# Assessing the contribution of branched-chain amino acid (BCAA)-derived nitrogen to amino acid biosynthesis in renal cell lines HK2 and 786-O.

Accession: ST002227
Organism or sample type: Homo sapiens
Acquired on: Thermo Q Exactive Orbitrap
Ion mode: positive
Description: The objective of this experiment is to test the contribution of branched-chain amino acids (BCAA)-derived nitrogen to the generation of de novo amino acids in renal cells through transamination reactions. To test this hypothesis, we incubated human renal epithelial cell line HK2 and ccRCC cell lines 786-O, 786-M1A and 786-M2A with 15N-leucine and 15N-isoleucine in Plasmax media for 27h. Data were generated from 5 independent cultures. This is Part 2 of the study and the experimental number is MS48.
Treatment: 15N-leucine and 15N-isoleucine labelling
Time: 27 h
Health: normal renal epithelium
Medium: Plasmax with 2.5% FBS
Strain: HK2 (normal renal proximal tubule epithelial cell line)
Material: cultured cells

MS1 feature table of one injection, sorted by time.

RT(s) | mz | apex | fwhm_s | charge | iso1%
618 | 262.143 | 1.3e5 | 16 | - | -
618 | 168.946 | 1.3e5 | 9 | - | -
618 | 193.133 | 1.2e5 | 23 | - | -
618 | 611.182 | 1.2e5 | 14 | - | -
618 | 159.065 | 1.2e5 | 16 | - | -
618 | 376.268 | 1.1e5 | 8 | - | -
618 | 155.106 | 1.1e5 | 28 | - | -
618 | 283.164 | 1.0e5 | 18 | - | -
618 | 104.073 | 1.0e5 | 9 | - | -
618 | 144.927 | 9.9e4 | 10 | - | -
618 | 227.102 | 9.7e4 | 15 | - | -
618 | 198.112 | 9.5e4 | 21 | - | -
620 | 233.914 | 1.2e6 | 49 | - | -
620 | 105.067 | 5.3e5 | 15 | - | -
620 | 118.086 | 3.7e5 | 6 | - | -
620 | 180.044 | 3.6e5 | 49 | - | -
620 | 128.070 | 3.1e5 | 14 | - | -
620 | 221.138 | 1.2e5 | 9 | - | -
620 | 172.133 | 1.2e5 | 19 | - | -
620 | 430.070 | 1.2e5 | 10 | - | -
620 | 235.153 | 1.1e5 | 9 | - | -
620 | 178.107 | 1.1e5 | 9 | - | -
620 | 252.066 | 1.0e5 | 16 | - | -
620 | 145.979 | 1.0e5 | 19 | - | -
620 | 203.223 | 1.0e5 | 13 | - | -
620 | 226.106 | 1.0e5 | 35 | - | -
621 | 237.910 | 2.6e5 | 33 | - | -
621 | 220.181 | 1.7e5 | 35 | - | -
621 | 468.388 | 1.6e5 | 13 | - | -
621 | 335.156 | 1.6e5 | 25 | - | -
621 | 260.221 | 1.5e5 | 19 | - | -
621 | 101.107 | 1.2e5 | 18 | - | -
621 | 233.149 | 1.2e5 | 10 | - | -
621 | 173.092 | 1.1e5 | 20 | - | -
621 | 158.173 | 1.0e5 | 13 | - | -
621 | 228.122 | 9.9e4 | 14 | - | -
621 | 512.414 | 9.9e4 | 14 | - | -
621 | 333.568 | 9.8e4 | 10 | - | -
622 | 374.036 | 3.5e5 | 9 | - | -
622 | 332.184 | 3.5e5 | 39 | - | -
622 | 246.180 | 3.3e5 | 16 | - | -
622 | 364.701 | 2.2e5 | 5 | 2 | 67
622 | 105.953 | 1.8e5 | 21 | - | -
622 | 244.117 | 1.5e5 | 23 | - | -
622 | 496.419 | 1.3e5 | 24 | - | -
623 | 216.066 | 1.3e6 | 9 | - | -
623 | 666.130 | 6.8e5 | 11 | 1 | 33
623 | 88.075 | 6.3e5 | 5 | - | -
623 | 288.224 | 4.7e5 | 46 | - | -
623 | 275.103 | 4.6e5 | 8 | - | -
623 | 365.104 | 3.8e5 | 14 | - | -
623 | 367.163 | 2.7e5 | 7 | - | -
623 | 106.086 | 2.4e5 | 33 | - | -
623 | 576.192 | 2.3e5 | 6 | - | -
623 | 236.112 | 2.2e5 | 30 | - | -
623 | 350.325 | 1.7e5 | 20 | - | -
623 | 322.153 | 1.6e5 | 14 | - | -
623 | 289.255 | 1.5e5 | 24 | - | -
623 | 427.153 | 1.5e5 | 5 | - | -
623 | 232.040 | 1.4e5 | 5 | - | -
623 | 94.065 | 1.2e5 | 16 | - | -
623 | 180.101 | 1.2e5 | 9 | - | -
623 | 116.107 | 1.2e5 | 14 | - | -
623 | 109.101 | 1.0e5 | 38 | - | -
623 | 168.122 | 9.6e4 | 31 | - | -
625 | 315.157 | 1.2e6 | 10 | 1 | 15
625 | 301.142 | 4.5e5 | 9 | 1 | 21
625 | 220.081 | 2.9e5 | 11 | - | -
625 | 193.094 | 2.9e5 | 6 | - | -
625 | 156.070 | 2.0e5 | 9 | - | -
625 | 400.243 | 1.9e5 | 25 | - | -
625 | 369.004 | 1.8e5 | 9 | - | -
625 | 194.048 | 1.3e5 | 10 | - | -
625 | 392.286 | 1.2e5 | 6 | - | -
626 | 102.055 | 8.8e5 | 4 | - | -
626 | 352.054 | 8.1e5 | 20 | - | -
626 | 261.120 | 5.7e5 | 43 | - | -
626 | 100.075 | 5.4e5 | 33 | - | -
626 | 212.103 | 4.5e5 | 11 | - | -
626 | 345.126 | 2.4e5 | 6 | - | -
626 | 329.173 | 2.1e5 | 7 | - | -
626 | 423.182 | 1.7e5 | 7 | - | -
626 | 247.165 | 1.6e5 | 6 | - | -
626 | 681.118 | 1.5e5 | 12 | - | -
626 | 212.179 | 1.5e5 | 12 | - | -
626 | 342.201 | 1.4e5 | 14 | - | -
626 | 168.068 | 1.3e5 | 10 | - | -
626 | 192.039 | 1.3e5 | 10 | - | -
627 | 248.034 | 3.9e5 | 7 | - | -
627 | 377.202 | 3.0e5 | 7 | - | -
627 | 212.108 | 2.8e5 | 14 | - | -
627 | 212.012 | 1.5e5 | 9 | - | -
627 | 84.063 | 1.4e5 | 18 | - | -
627 | 266.123 | 1.4e5 | 11 | - | -
627 | 107.053 | 1.4e5 | 10 | - | -
627 | 212.114 | 1.2e5 | 10 | - | -
628 | 348.069 | 8.6e5 | 12 | - | -
628 | 245.058 | 6.0e5 | 14 | - | -
628 | 194.117 | 4.9e5 | 24 | - | -
628 | 366.143 | 4.9e5 | 12 | - | -
628 | 270.147 | 4.9e5 | 11 | - | -
628 | 308.153 | 4.6e5 | 6 | - | -
628 | 438.377 | 4.3e5 | 24 | - | -
628 | 88.039 | 3.5e5 | 14 | - | -
628 | 477.140 | 3.2e5 | 7 | - | -
628 | 212.062 | 3.1e5 | 15 | - | -
628 | 219.097 | 2.9e5 | 7 | - | -
628 | 246.133 | 2.0e5 | 10 | - | -
630 | 85.041 | 1.1e6 | 5 | - | -
630 | 101.059 | 8.2e5 | 12 | - | -
630 | 306.074 | 5.6e5 | 14 | - | -
630 | 291.064 | 5.3e5 | 10 | - | -
630 | 659.136 | 4.4e5 | 14 | 1 | 52
630 | 501.167 | 3.9e5 | 11 | 1 | 32
630 | 148.037 | 3.8e5 | 16 | - | -
630 | 290.079 | 2.8e5 | 11 | - | -
630 | 234.055 | 2.4e5 | 12 | - | -
630 | 116.016 | 1.1e5 | 11 | - | -
631 | 77.021 | 6.9e5 | 14 | - | -
631 | 212.104 | 6.6e5 | 40 | - | -
631 | 76.019 | 4.6e5 | 15 | - | -
631 | 212.128 | 4.4e5 | 5 | - | -
631 | 215.094 | 4.0e5 | 14 | - | -
631 | 304.161 | 3.0e5 | 14 | - | -
631 | 348.043 | 2.8e5 | 10 | - | -
631 | 142.032 | 2.4e5 | 9 | - | -
631 | 107.047 | 2.4e5 | 14 | - | -
632 | 162.021 | 9.5e5 | 11 | - | -
632 | 76.020 | 6.7e5 | 14 | - | -
632 | 84.042 | 3.8e5 | 18 | - | -
632 | 389.177 | 2.8e5 | 9 | - | -
632 | 100.021 | 2.7e5 | 11 | - | -
632 | 230.186 | 2.4e5 | 12 | - | -
632 | 268.060 | 2.4e5 | 14 | - | -
632 | 77.271 | 1.3e5 | 10 | - | -
633 | 148.041 | 1.3e6 | 16 | - | -
633 | 98.984 | 6.1e5 | 7 | - | -
633 | 191.164 | 3.7e5 | 71 | - | -
633 | 276.155 | 1.7e5 | 19 | - | -
633 | 476.057 | 1.7e5 | 6 | - | -
635 | 131.034 | 1.2e6 | 7 | - | -
635 | 130.044 | 8.7e5 | 6 | - | -
635 | 148.010 | 8.4e5 | 19 | - | -
635 | 536.163 | 4.9e5 | 39 | - | -
635 | 308.061 | 3.8e5 | 15 | - | -
635 | 130.064 | 3.4e5 | 13 | - | -
635 | 493.090 | 3.3e5 | 7 | - | -
635 | 130.033 | 2.9e5 | 7 | - | -
635 | 177.032 | 2.7e5 | 16 | - | -
636 | 359.147 | 1.0e6 | 20 | - | -
636 | 88.075 | 7.2e5 | 16 | - | -
636 | 386.191 | 3.3e5 | 13 | - | -
636 | 80.049 | 3.2e5 | 19 | - | -
636 | 108.080 | 2.8e5 | 6 | - | -
636 | 323.100 | 2.7e5 | 9 | - | -
636 | 354.284 | 2.7e5 | 27 | - | -
636 | 191.067 | 2.0e5 | 17 | - | -
636 | 156.073 | 1.7e5 | 7 | - | -
636 | 226.037 | 1.7e5 | 14 | - | -
636 | 144.979 | 1.5e5 | 11 | - | -
636 | 91.988 | 1.1e5 | 13 | - | -
637 | 172.060 | 7.0e5 | 15 | - | -
637 | 98.984 | 5.6e5 | 5 | - | -
637 | 85.028 | 4.3e5 | 7 | - | -
637 | 212.052 | 3.6e5 | 15 | - | -
637 | 474.059 | 2.9e5 | 13 | - | -
637 | 204.134 | 2.8e5 | 11 | - | -
637 | 95.060 | 1.0e5 | 37 | - | -
638 | 135.101 | 1.3e6 | 210 | - | -
638 | 192.024 | 7.0e5 | 18 | - | -
638 | 189.086 | 4.9e5 | 13 | - | -
638 | 347.043 | 4.0e5 | 15 | - | -
638 | 252.107 | 3.2e5 | 14 | - | -
638 | 468.387 | 1.5e5 | 19 | - | -
639 | 227.033 | 5.0e5 | 14 | - | -
639 | 233.076 | 3.2e5 | 9 | - | -
639 | 149.038 | 3.0e5 | 13 | - | -
639 | 361.171 | 2.0e5 | 16 | - | -
641 | 149.117 | 6.5e5 | 15 | - | -
641 | 149.075 | 5.0e5 | 5 | - | -
641 | 130.065 | 4.6e5 | 13 | - | -
641 | 212.080 | 3.1e5 | 11 | - | -
641 | 148.089 | 2.5e5 | 13 | - | -
641 | 260.221 | 2.3e5 | 5 | - | -
641 | 149.007 | 2.1e5 | 13 | - | -
641 | 190.083 | 1.3e5 | 9 | - | -
641 | 193.021 | 1.2e5 | 20 | - | -
642 | 267.097 | 2.2e5 | 11 | - | -
643 | 428.035 | 7.9e5 | 13 | - | -
643 | 170.042 | 6.5e5 | 16 | - | -
643 | 196.080 | 4.8e5 | 50 | - | -
643 | 524.056 | 3.6e5 | 13 | - | -
643 | 313.175 | 2.4e5 | 33 | - | -
643 | 690.111 | 2.4e5 | 6 | - | -
643 | 212.180 | 2.3e5 | 22 | - | -
643 | 545.127 | 2.0e5 | 10 | - | -
643 | 171.039 | 1.1e5 | 11 | - | -
645 | 686.096 | 9.1e5 | 15 | 1 | 44
645 | 98.984 | 8.0e5 | 6 | - | -
645 | 254.018 | 4.6e5 | 8 | - | -
645 | 384.548 | 2.8e5 | 10 | - | -
645 | 453.100 | 2.7e5 | 8 | - | -
645 | 173.020 | 2.5e5 | 9 | - | -
645 | 523.145 | 2.4e5 | 10 | - | -
645 | 423.181 | 2.0e5 | 17 | - | -
645 | 263.086 | 2.0e5 | 8 | - | -
645 | 252.137 | 1.8e5 | 6 | - | -
646 | 320.036 | 5.3e5 | 11 | - | -
646 | 260.026 | 4.4e5 | 11 | - | -
646 | 431.118 | 3.4e5 | 8 | - | -
646 | 242.059 | 3.1e5 | 10 | - | -
646 | 495.100 | 1.9e5 | 6 | - | -
646 | 462.145 | 1.5e5 | 13 | - | -
647 | 139.017 | 1.3e6 | 5 | - | -
647 | 136.061 | 1.2e6 | 18 | - | -
647 | 315.157 | 9.0e5 | 34 | - | -
647 | 213.093 | 5.8e5 | 42 | - | -
647 | 244.165 | 3.9e5 | 14 | - | -
647 | 232.190 | 3.5e5 | 28 | - | -
647 | 344.065 | 3.4e5 | 11 | - | -
647 | 195.002 | 3.2e5 | 10 | - | -
647 | 112.050 | 2.9e5 | 11 | - | -
647 | 217.060 | 2.7e5 | 12 | - | -
647 | 444.081 | 1.6e5 | 10 | - | -
647 | 360.143 | 1.5e5 | 19 | - | -
647 | 128.107 | 1.4e5 | 11 | - | -
647 | 143.081 | 1.2e5 | 32 | - | -
647 | 385.316 | 1.2e5 | 11 | - | -
648 | 88.075 | 7.2e5 | 8 | - | -
648 | 249.095 | 2.6e5 | 8 | - | -
648 | 438.200 | 2.4e5 | 6 | - | -
648 | 99.055 | 2.3e5 | 22 | - | -
648 | 148.073 | 1.9e5 | 13 | - | -
648 | 212.011 | 1.6e5 | 20 | - | -
648 | 319.039 | 1.6e5 | 8 | - | -
648 | 236.080 | 1.4e5 | 10 | - | -
648 | 300.201 | 1.3e5 | 22 | - | -
648 | 496.419 | 1.1e5 | 23 | - | -
650 | 272.171 | 6.1e5 | 17 | - | -
650 | 445.163 | 5.6e5 | 9 | - | -
650 | 202.180 | 1.8e5 | 27 | - | -
650 | 160.096 | 1.6e5 | 4 | - | -
650 | 111.055 | 1.5e5 | 36 | - | -
650 | 189.123 | 1.5e5 | 25 | - | -
650 | 374.035 | 1.5e5 | 11 | - | -
650 | 162.112 | 1.4e5 | 9 | - | -
650 | 212.111 | 1.2e5 | 9 | - | -
650 | 193.094 | 1.2e5 | 8 | - | -
650 | 183.101 | 1.2e5 | 11 | - | -
650 | 401.194 | 1.1e5 | 15 | - | -
651 | 195.087 | 8.2e5 | 62 | - | -
651 | 261.120 | 5.8e5 | 25 | - | -
651 | 151.096 | 2.9e5 | 57 | - | -
651 | 568.183 | 1.4e5 | 15 | - | -
651 | 567.109 | 1.3e5 | 10 | - | -
651 | 367.163 | 1.3e5 | 5 | - | -
651 | 212.071 | 1.0e5 | 9 | - | -
651 | 512.414 | 1.0e5 | 17 | - | -
651 | 155.117 | 9.5e4 | 17 | - | -
652 | 88.075 | 8.3e5 | 9 | - | -
652 | 367.120 | 2.3e5 | 14 | - | -
652 | 400.243 | 2.1e5 | 20 | - | -
652 | 137.058 | 1.7e5 | 11 | - | -
652 | 251.054 | 1.7e5 | 9 | - | -
652 | 127.086 | 1.6e5 | 18 | - | -
652 | 289.256 | 1.5e5 | 18 | - | -
652 | 170.117 | 1.3e5 | 20 | - | -
652 | 316.160 | 1.3e5 | 12 | - | -
652 | 264.158 | 1.2e5 | 8 | - | -
652 | 158.165 | 1.1e5 | 6 | - | -
652 | 414.195 | 1.0e5 | 15 | - | -
654 | 333.176 | 5.8e5 | 11 | - | -
654 | 148.079 | 2.9e5 | 8 | - | -
654 | 342.201 | 1.8e5 | 19 | - | -
654 | 432.067 | 1.5e5 | 20 | - | -
654 | 84.063 | 1.4e5 | 14 | - | -
654 | 164.091 | 1.2e5 | 14 | - | -
654 | 392.286 | 1.2e5 | 15 | - | -
654 | 182.023 | 1.1e5 | 13 | - | -
654 | 157.097 | 1.1e5 | 24 | - | -
654 | 103.086 | 1.1e5 | 9 | - | -
654 | 173.080 | 1.1e5 | 19 | - | -
654 | 131.081 | 1.1e5 | 18 | - | -
654 | 134.060 | 9.9e4 | 6 | - | -
655 | 177.052 | 1.1e6 | 13 | - | -
655 | 116.034 | 1.0e6 | 12 | - | -
655 | 199.034 | 6.4e5 | 10 | - | -
655 | 219.097 | 4.8e5 | 14 | - | -
655 | 159.041 | 3.8e5 | 13 | - | -
655 | 298.096 | 3.2e5 | 24 | - | -
655 | 409.124 | 2.9e5 | 13 | - | -
655 | 610.181 | 2.2e5 | 17 | - | -
655 | 254.044 | 1.8e5 | 14 | - | -
655 | 251.174 | 1.7e5 | 33 | - | -
655 | 261.159 | 1.3e5 | 11 | - | -
655 | 239.063 | 1.3e5 | 8 | - | -
655 | 277.094 | 1.3e5 | 9 | - | -
655 | 168.068 | 1.2e5 | 10 | - | -
655 | 109.101 | 1.1e5 | 29 | - | -
655 | 218.110 | 1.1e5 | 18 | - | -
655 | 146.081 | 1.0e5 | 9 | - | -
656 | 116.070 | 1.2e6 | 9 | - | -
656 | 188.175 | 8.7e5 | 136 | - | -
656 | 114.055 | 4.9e5 | 10 | - | -
656 | 175.071 | 2.9e5 | 11 | - | -
656 | 144.065 | 2.5e5 | 13 | - | -
656 | 242.076 | 2.5e5 | 9 | - | -
656 | 141.065 | 2.4e5 | 11 | - | -
656 | 306.180 | 2.3e5 | 22 | - | -
656 | 117.031 | 2.2e5 | 10 | - | -
656 | 424.362 | 2.0e5 | 81 | - | -
656 | 125.107 | 1.8e5 | 14 | - | -
656 | 257.148 | 1.4e5 | 18 | - | -
656 | 165.113 | 1.4e5 | 18 | - | -
656 | 331.110 | 1.2e5 | 9 | - | -
656 | 275.257 | 1.2e5 | 13 | - | -
656 | 364.341 | 9.6e4 | 18 | - | -
657 | 162.075 | 9.0e5 | 11 | - | -
657 | 115.086 | 6.2e5 | 11 | - | -
657 | 89.036 | 4.4e5 | 13 | - | -
657 | 133.097 | 4.3e5 | 11 | - | -
657 | 373.179 | 2.3e5 | 11 | - | -
657 | 179.005 | 2.0e5 | 17 | - | -
657 | 403.192 | 2.0e5 | 13 | - | -
657 | 156.026 | 1.6e5 | 9 | - | -
657 | 213.017 | 1.2e5 | 8 | - | -
657 | 220.169 | 1.1e5 | 18 | - | -
659 | 200.102 | 1.1e6 | 11 | 1 | 10
659 | 178.008 | 8.4e5 | 15 | - | -
659 | 387.189 | 7.9e5 | 14 | 1 | 22
659 | 220.018 | 4.2e5 | 13 | - | -
659 | 130.097 | 3.5e5 | 10 | - | -
659 | 122.081 | 2.3e5 | 18 | - | -
659 | 333.027 | 2.2e5 | 11 | - | -
659 | 526.429 | 2.0e5 | 23 | - | -
659 | 207.158 | 1.9e5 | 11 | - | -
659 | 79.021 | 1.5e5 | 15 | - | -
659 | 199.081 | 1.4e5 | 11 | - | -
659 | 134.050 | 1.4e5 | 10 | - | -
659 | 452.393 | 1.1e5 | 19 | - | -
659 | 221.015 | 1.0e5 | 6 | - | -
660 | 177.100 | 1.0e6 | 11 | - | -
660 | 90.091 | 4.2e5 | 25 | - | -
660 | 160.073 | 3.7e5 | 9 | - | -
660 | 391.192 | 3.6e5 | 13 | - | -
660 | 157.060 | 3.1e5 | 14 | - | -
660 | 351.197 | 2.0e5 | 10 | - | -
660 | 159.096 | 1.7e5 | 13 | - | -
660 | 375.037 | 1.6e5 | 9 | - | -
660 | 456.199 | 1.6e5 | 13 | - | -
660 | 274.068 | 1.6e5 | 9 | - | -
660 | 350.325 | 1.5e5 | 28 | - | -
660 | 172.133 | 1.5e5 | 12 | - | -
660 | 430.070 | 1.4e5 | 6 | - | -
660 | 82.052 | 1.3e5 | 17 | - | -
660 | 262.143 | 1.3e5 | 26 | - | -
660 | 143.106 | 1.1e5 | 14 | - | -
660 | 334.024 | 1.0e5 | 10 | - | -
660 | 153.063 | 9.8e4 | 6 | - | -
661 | 111.116 | 1.3e6 | 77 | - | -
661 | 88.075 | 7.5e5 | 6 | - | -
661 | 246.109 | 6.2e5 | 12 | - | -
661 | 158.153 | 5.7e5 | 470 | - | -
661 | 246.078 | 2.6e5 | 13 | - | -
661 | 147.983 | 1.9e5 | 33 | - | -
661 | 470.142 | 1.8e5 | 10 | - | -
661 | 237.910 | 1.7e5 | 8 | - | -
661 | 139.050 | 1.6e5 | 18 | - | -
661 | 132.102 | 1.6e5 | 27 | - | -
661 | 237.169 | 1.4e5 | 19 | - | -
661 | 611.182 | 1.4e5 | 14 | - | -
661 | 145.097 | 1.4e5 | 28 | - | -
661 | 142.086 | 1.3e5 | 17 | - | -
661 | 141.091 | 1.2e5 | 19 | - | -
661 | 280.163 | 1.2e5 | 14 | - | -
661 | 304.299 | 1.1e5 | 17 | - | -
661 | 129.077 | 1.1e5 | 22 | - | -
661 | 117.074 | 1.1e5 | 11 | - | -
661 | 344.227 | 1.1e5 | 20 | - | -
662 | 171.149 | 6.0e5 | 466 | - | -
662 | 285.118 | 4.6e5 | 10 | - | -
662 | 355.008 | 1.8e5 | 9 | - | -
662 | 277.198 | 1.5e5 | 11 | - | -
662 | 322.153 | 1.3e5 | 28 | - | -
662 | 155.106 | 1.2e5 | 22 | - | -
664 | 360.148 | 1.8e5 | 5 | - | -
664 | 363.186 | 1.5e5 | 9 | - | -
664 | 570.455 | 1.5e5 | 15 | - | -
664 | 243.278 | 1.4e5 | 10 | - | -
664 | 247.165 | 1.3e5 | 24 | - | -
664 | 128.143 | 1.2e5 | 15 | - | -
664 | 412.111 | 1.2e5 | 8 | - | -
664 | 538.161 | 1.2e5 | 20 | - | -
664 | 220.066 | 1.1e5 | 8 | - | -
665 | 381.102 | 2.9e5 | 10 | - | -
665 | 106.086 | 2.8e5 | 33 | - | -
665 | 239.148 | 2.0e5 | 193 | - | -
665 | 433.203 | 1.9e5 | 11 | - | -
665 | 203.222 | 1.8e5 | 11 | - | -
665 | 105.953 | 1.5e5 | 13 | - | -
